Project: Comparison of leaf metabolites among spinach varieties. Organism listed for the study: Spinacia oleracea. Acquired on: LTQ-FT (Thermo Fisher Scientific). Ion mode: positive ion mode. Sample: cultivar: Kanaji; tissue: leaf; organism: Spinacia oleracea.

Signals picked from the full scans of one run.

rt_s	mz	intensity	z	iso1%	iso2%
1699	236.184	3.1e4	-	-	-
1699	376.034	2.9e4	-	-	-
1699	714.470	2.3e4	-	-	-
1699	235.165	7.8e3	-	-	-
1702	469.353	1.8e4	-	-	-
1702	612.208	1.4e4	-	-	-
1704	540.946	4.0e4	-	-	-
1704	610.211	8.1e3	-	-	-
1706	249.206	1.7e4	-	-	-
1706	394.324	1.2e4	-	-	-
1706	810.433	7.8e3	-	-	-
1711	1277.577	4.6e4	-	-	-
1711	266.232	3.9e4	-	-	-
1711	714.571	1.2e4	-	-	-
1713	679.368	2.9e4	-	-	-
1713	503.336	2.2e4	-	-	-
1713	541.281	1.8e4	-	-	-
1713	999.479	1.7e4	-	-	-
1713	394.330	1.1e4	-	-	-
1716	198.185	8.7e3	-	-	-
1719	1145.536	4.2e4	1	54	-
1719	694.287	3.7e4	-	-	-
1719	142.097	3.2e4	-	-	-
1721	377.041	4.1e4	-	-	-
1721	781.436	3.8e4	-	-	-
1721	943.489	2.1e4	-	-	-
1723	1495.708	1.3e4	-	-	-
1723	439.348	7.0e3	-	-	-
1725	142.097	2.7e4	-	-	-
1725	569.758	2.6e4	-	-	-
1725	1278.581	2.5e4	-	-	-
1725	1294.608	1.7e4	-	-	-
1727	224.185	1.7e4	-	-	-
1727	188.019	7.5e3	-	-	-
1733	317.065	4.0e4	-	-	-
1733	627.763	2.9e4	2	59	-
1733	317.061	9.7e3	-	-	-
1735	1013.494	3.0e4	1	59	-
1735	249.206	1.5e4	-	-	-
1741	811.918	2.2e4	-	-	-
1741	810.399	1.8e4	-	-	-
1741	359.076	1.0e4	-	-	-
1741	986.405	8.1e3	-	-	-
1741	188.019	7.7e3	-	-	-
1741	304.640	7.7e3	-	-	-
1744	142.097	2.4e4	-	-	-
1748	376.034	3.0e4	-	-	-
1748	971.430	6.5e3	-	-	-
1750	142.097	2.9e4	-	-	-
1752	266.232	3.6e4	-	-	-
1752	810.448	6.5e3	-	-	-
1754	394.333	1.0e4	-	-	-
1757	142.097	1.8e4	-	-	-
1757	791.384	1.4e4	-	-	-
1759	379.038	3.3e4	-	-	-
1759	609.263	1.2e4	-	-	-
1759	609.299	7.4e3	-	-	-
1761	811.399	1.1e4	-	-	-
1761	235.183	5.3e3	-	-	-
1764	236.184	3.5e4	-	-	-
1766	377.041	3.7e4	-	-	-
1768	609.262	1.4e4	1	49	-
1768	553.261	8.6e3	-	-	-
1773	249.206	1.7e4	-	-	-
1773	304.641	8.6e3	-	-	-
1773	1123.676	8.0e3	-	-	-
1773	324.207	6.4e3	-	-	-
1775	266.232	3.6e4	-	-	-
1775	649.394	3.1e4	-	-	-
1775	142.098	4.9e3	-	-	-
1779	811.381	7.3e3	-	-	-
1782	974.532	3.2e4	-	-	-
1782	932.475	1.1e4	-	-	-
1782	198.185	1.0e4	-	-	-
1782	391.284	8.6e3	-	-	-
1782	188.019	7.3e3	-	-	-
1782	235.165	7.1e3	-	-	-
1782	189.018	4.7e3	-	-	-
1785	933.068	1.5e4	-	-	-
1785	224.185	1.4e4	-	-	-
1785	810.898	7.9e3	-	-	-
1785	609.299	6.1e3	-	-	-
1787	1162.184	2.1e4	-	-	-
1787	932.922	2.0e4	-	-	-
1787	376.042	1.7e4	-	-	-
1787	663.118	1.1e4	-	-	-
1789	1087.740	3.0e4	-	-	-
1789	765.441	2.9e4	-	-	-
1789	932.206	1.9e4	-	-	-
1789	1495.704	1.5e4	-	-	-
1789	633.399	1.4e4	-	-	-
1789	932.618	1.2e4	-	-	-
1789	377.032	5.2e3	-	-	-
1789	236.180	5.0e3	-	-	-
1791	1088.241	1.6e4	-	-	-
1793	1294.605	4.5e4	-	-	-
1793	678.780	1.9e4	-	-	-
1795	380.036	5.8e3	-	-	-
1799	377.041	4.1e4	-	-	-
1799	304.641	8.7e3	-	-	-
1799	1103.704	8.2e3	-	-	-
1799	188.019	8.0e3	-	-	-
1799	811.437	5.9e3	-	-	-
1799	540.599	4.7e3	-	-	-
1801	932.350	4.1e4	-	-	-
1801	932.494	3.8e4	-	-	-
1801	235.165	7.5e3	-	-	-
1803	932.781	2.4e4	-	-	-
1803	1087.573	1.6e4	3	167	-
1806	932.637	3.1e4	-	-	-
1806	1139.651	9.4e3	1	74	-
1808	1088.074	2.5e4	-	-	-
1808	609.263	1.2e4	-	-	-
1808	188.019	7.4e3	-	-	-
1808	932.446	6.4e3	-	-	-
1808	189.018	5.4e3	-	-	-
1810	266.232	3.5e4	-	-	-
1813	1013.494	2.2e4	-	-	-
1813	1164.569	7.5e3	-	-	-
1813	380.023	7.0e3	-	-	-
1813	207.159	4.9e3	-	-	-
1815	142.097	2.7e4	-	-	-
1815	415.197	1.1e4	-	-	-
1815	810.433	8.4e3	-	-	-
1820	249.206	1.6e4	-	-	-
1822	377.041	3.6e4	-	-	-
1822	609.264	1.2e4	-	-	-
1824	236.184	3.2e4	-	-	-
1824	972.456	1.3e4	-	-	-
1824	955.953	1.2e4	-	-	-
1824	377.034	3.4e3	-	-	-
1827	972.981	1.5e4	-	-	-
1829	517.716	3.6e4	-	-	-
1829	266.232	3.1e4	-	-	-
1829	142.097	2.2e4	-	-	-
1831	541.281	2.2e4	-	-	-
1831	810.933	8.7e3	-	-	-
1833	440.360	2.6e4	-	-	-
1833	1039.405	1.2e4	-	-	-
1833	973.459	7.7e3	-	-	-
1835	518.218	2.1e4	-	-	-
1835	235.182	1.4e4	-	-	-
1835	972.427	1.3e4	1	62	-
1835	795.406	1.3e4	-	-	-
1835	198.185	9.7e3	-	-	-
1837	142.097	2.4e4	-	-	-
1837	394.315	1.1e4	-	-	-
1837	439.345	7.2e3	-	-	-
1840	967.032	1.4e4	-	-	-
1840	967.199	1.1e4	-	-	-
1840	967.364	1.1e4	-	-	-
1840	280.248	9.2e3	-	-	-
1840	188.018	7.2e3	-	-	-
1842	377.041	3.8e4	-	-	-
1842	970.148	1.7e4	-	-	-
1842	249.206	1.3e4	-	-	-
1842	807.920	1.0e4	-	-	-
1844	807.775	1.4e4	-	-	-
1844	415.197	1.1e4	-	-	-
1844	969.094	6.6e3	-	-	-
1844	759.543	4.7e3	-	-	-
1846	517.717	1.3e4	-	-	-
1852	969.747	4.0e4	-	-	-
1852	968.945	2.6e4	-	-	-
1852	661.286	9.4e3	-	-	-
1852	540.620	5.6e3	-	-	-
1852	969.896	5.6e3	-	-	-
1852	521.091	5.5e3	-	-	-
1854	692.820	1.6e4	-	-	-
1854	609.263	1.6e4	1	36	-
1854	969.294	1.2e4	-	-	-
1854	235.165	8.5e3	-	-	-
1856	969.147	4.6e4	-	-	-
1856	266.232	3.2e4	-	-	-
1856	810.399	2.2e4	-	-	-
1856	808.110	2.0e4	-	-	-
1856	1120.729	8.6e3	-	-	-
1856	198.185	8.5e3	-	-	-
1858	807.623	2.6e4	-	-	-
1858	810.377	1.9e4	-	-	-
1858	394.325	8.0e3	-	-	-
1858	304.637	5.7e3	-	-	-
1860	969.948	2.8e4	-	-	-
1860	1044.962	2.5e4	-	-	-
1860	844.976	1.4e4	-	-	-
1860	807.752	8.1e3	2	101	-
1862	1012.968	3.2e4	-	-	-
1862	1013.368	2.9e4	-	-	-
1862	609.263	1.5e4	-	-	-
1862	1103.698	7.2e3	-	-	-
1866	142.098	2.8e4	-	-	-
1866	844.642	2.8e4	-	-	-
1866	1013.168	2.8e4	-	-	-
1866	1012.767	2.1e4	-	-	-
1868	807.941	1.1e4	-	-	-
1868	810.433	1.0e4	-	-	-
1868	808.087	9.0e3	-	-	-
1868	1124.678	7.0e3	-	-	-
1868	807.774	6.1e3	-	-	-
1870	377.041	3.9e4	1	16	-
1870	844.307	3.9e4	2	70	-
1870	1045.363	2.3e4	-	-	-
1870	1045.564	1.6e4	-	-	-
1870	249.206	1.4e4	-	-	-
1870	224.185	1.3e4	-	-	-
1870	188.019	8.1e3	-	-	-
1870	391.284	8.0e3	-	-	-
1870	810.450	5.7e3	-	-	-
1870	540.597	5.4e3	-	-	-
1873	266.232	3.4e4	-	-	-
1873	142.097	2.3e4	-	-	-
1873	759.540	4.7e3	-	-	-
1875	1013.768	1.1e4	-	-	-
1875	553.260	9.0e3	-	-	-
1875	188.019	8.6e3	-	-	-
1877	844.475	3.6e4	-	-	-
1877	1013.568	2.5e4	-	-	-
1879	1045.163	2.6e4	-	-	-
1879	540.620	6.6e3	-	-	-
1881	810.901	1.9e4	-	-	-
1884	249.206	1.4e4	-	-	-
1884	812.418	7.5e3	-	-	-
1886	844.141	2.5e4	-	-	-
1886	377.033	4.3e3	-	-	-
1888	377.041	3.8e4	-	-	-
1888	380.023	5.5e3	-	-	-
1888	844.431	5.0e3	-	-	-
1891	236.184	3.0e4	-	-	-
1891	808.291	1.9e4	-	-	-
1891	376.042	1.5e4	-	-	-
1891	188.019	9.7e3	-	-	-
1891	143.118	8.8e3	-	-	-
1891	811.437	7.8e3	-	-	-
1891	380.037	5.7e3	-	-	-
1893	713.170	2.5e4	-	-	-
1893	609.263	1.6e4	-	-	-
1893	381.035	1.4e4	-	-	-
1893	1495.702	1.1e4	-	-	-
1893	1132.734	5.3e3	-	-	-
1895	236.183	2.7e4	-	-	-
1895	740.521	7.8e3	-	-	-
1895	810.949	4.3e3	-	-	-
1897	394.315	1.0e4	-	-	-
1899	142.097	2.4e4	-	-	-
1899	382.029	1.0e4	-	-	-
1899	540.602	6.7e3	-	-	-
1901	810.398	1.6e4	-	-	-
1901	198.185	8.3e3	-	-	-
1904	236.179	3.7e3	-	-	-
1906	810.433	1.3e4	-	-	-
1906	188.018	7.9e3	-	-	-
1906	304.637	5.1e3	-	-	-
1906	380.042	3.4e3	-	-	-
1912	810.879	1.5e4	-	-	-
1912	609.262	1.4e4	-	-	-
1914	470.356	1.9e4	-	-	-
1914	188.019	8.9e3	-	-	-
1914	359.076	6.9e3	-	-	-
1914	521.092	6.7e3	-	-	-
1916	376.034	3.7e4	-	-	-
1916	379.038	2.7e4	-	-	-
1918	378.026	1.7e4	-	-	-
1918	189.018	5.6e3	-	-	-
1921	236.184	3.0e4	-	-	-
1921	609.263	1.4e4	-	-	-
1923	188.020	7.4e3	-	-	-
1925	142.097	2.2e4	-	-	-
1927	611.214	3.8e3	-	-	-
1931	811.918	2.3e4	-	-	-
1931	235.165	1.1e4	-	-	-
1937	377.041	3.6e4	-	-	-
1937	697.113	3.4e4	1	38	-
1937	540.933	5.0e3	-	-	-
1939	236.184	3.7e4	-	-	-
1939	810.447	5.3e3	-	-	-
1941	215.163	4.0e4	-	-	-
1941	469.353	3.9e4	-	-	-
1943	224.185	1.4e4	-	-	-
1943	394.329	1.1e4	-	-	-
1945	215.163	2.0e4	-	-	-
1947	377.041	3.8e4	-	-	-
1947	992.902	8.4e3	-	-	-
1951	143.118	7.2e3	-	-	-
1958	993.555	3.8e4	-	-	-
1958	992.553	2.2e4	-	-	-
1958	198.185	7.8e3	-	-	-
1958	810.949	4.3e3	-	-	-
1960	649.342	1.2e4	-	-	-
1960	1120.727	9.5e3	-	-	-
1960	993.130	9.1e3	-	-	-
1963	449.266	1.5e4	-	-	-
1963	609.261	1.4e4	-	-	-
1963	143.118	9.3e3	-	-	-
1965	993.501	3.7e3	-	-	-
1967	993.756	2.3e4	-	-	-
1967	1241.439	1.1e4	-	-	-
1967	188.019	8.0e3	-	-	-
1970	1241.693	7.9e3	-	-	-
1972	142.097	2.3e4	-	-	-
1972	540.600	6.4e3	-	-	-
1974	1240.940	1.5e4	-	-	-
1974	843.453	6.8e3	-	-	-
1974	611.214	4.2e3	-	-	-
1974	236.185	3.9e3	-	-	-
1975	993.103	8.0e3	-	-	-
1975	992.699	5.9e3	-	-	-
1975	466.293	4.3e3	-	-	-
1978	681.144	4.1e4	-	-	-
1978	142.097	2.3e4	-	-	-
1978	235.165	1.2e4	-	-	-
1978	391.284	6.6e3	-	-	-
1978	540.933	5.5e3	-	-	-
1980	697.139	4.0e4	1	40	-
1980	236.184	3.1e4	-	-	-
1980	224.185	1.7e4	-	-	-
1980	143.118	7.4e3	-	-	-
1982	266.232	3.3e4	-	-	-
1982	379.038	2.8e4	-	-	-
1984	376.042	1.7e4	-	-	-
1984	609.264	1.6e4	-	-	-
1984	394.322	1.0e4	-	-	-
1986	377.041	3.8e4	-	-	-
1986	1241.190	8.9e3	-	-	-
1986	759.556	4.0e3	-	-	-
1989	818.412	6.3e3	-	-	-
1989	377.037	3.9e3	-	-	-
1991	810.933	1.2e4	-	-	-
1993	230.248	3.8e4	-	-	-
1993	188.019	9.0e3	-	-	-
1995	812.419	7.9e3	-	-	-
1995	394.332	6.6e3	-	-	-
1995	189.017	5.4e3	-	-	-
1997	142.097	2.3e4	-	-	-
1997	609.299	7.3e3	-	-	-
1999	651.133	3.2e4	-	-	-
1999	405.209	6.5e3	-	-	-
2001	810.398	2.0e4	-	-	-
2001	249.206	1.4e4	-	-	-
2001	378.042	9.5e3	-	-	-
2001	198.185	8.2e3	-	-	-
2005	610.211	1.1e4	-	-	-
2005	726.359	1.1e4	-	-	-
2007	469.353	4.2e4	-	-	-
2009	235.165	8.9e3	-	-	-
2011	376.042	1.7e4	-	-	-
2013	380.036	4.5e3	-	-	-
2015	266.232	3.4e4	-	-	-
2015	810.899	1.6e4	-	-	-
2015	611.214	4.8e3	-	-	-
2015	540.936	3.7e3	-	-	-
2017	1495.708	1.1e4	-	-	-
2017	188.019	7.0e3	-	-	-
2019	142.097	1.7e4	-	-	-
2019	1124.679	1.4e4	-	-	-
2019	380.023	5.3e3	-	-	-
2021	224.185	1.5e4	-	-	-
2021	810.433	1.2e4	-	-	-
2025	394.326	8.7e3	-	-	-
2025	1103.700	6.9e3	-	-	-
2027	376.042	1.5e4	-	-	-
2027	551.351	9.5e3	-	-	-
2027	540.601	5.5e3	-	-	-
2031	377.041	3.5e4	-	-	-
2031	759.556	6.4e3	-	-	-
2033	266.232	3.2e4	-	-	-
2033	812.443	2.2e4	-	-	-
2033	811.438	5.9e3	-	-	-
2035	469.353	3.8e4	-	-	-
2035	842.416	1.1e4	-	-	-
2037	825.390	2.1e4	1	39	-
2039	541.280	1.7e4	-	-	-
2039	812.424	4.9e3	-	-	-
2041	781.436	1.6e4	-	-	-
2041	758.552	8.9e3	-	-	-
2041	188.019	7.2e3	-	-	-
2043	249.206	1.1e4	-	-	-
2046	142.097	2.2e4	-	-	-
2046	607.264	1.3e4	-	-	-
2046	812.417	7.5e3	-	-	-
2048	394.334	1.0e4	-	-	-
2048	599.409	6.2e3	-	-	-
2050	1119.724	3.3e4	-	-	-
2050	142.098	1.5e4	-	-	-
2050	280.248	7.7e3	-	-	-
2050	378.046	5.3e3	-	-	-
2052	1004.823	1.9e4	-	-	-
2052	224.185	1.2e4	-	-	-
2054	188.019	9.9e3	-	-	-
2054	737.493	5.9e3	-	-	-
2057	304.636	3.9e3	-	-	-
2061	236.184	3.4e4	-	-	-
2061	1103.702	7.7e3	-	-	-
2061	811.436	7.0e3	-	-	-
2063	266.232	3.1e4	-	-	-
2063	711.154	2.9e4	1	45	-
2065	1003.820	1.8e4	-	-	-
2065	1338.420	5.6e3	-	-	-
2067	1004.071	4.4e4	-	-	-
2067	469.353	4.2e4	-	-	-
2067	803.659	1.2e4	-	-	-
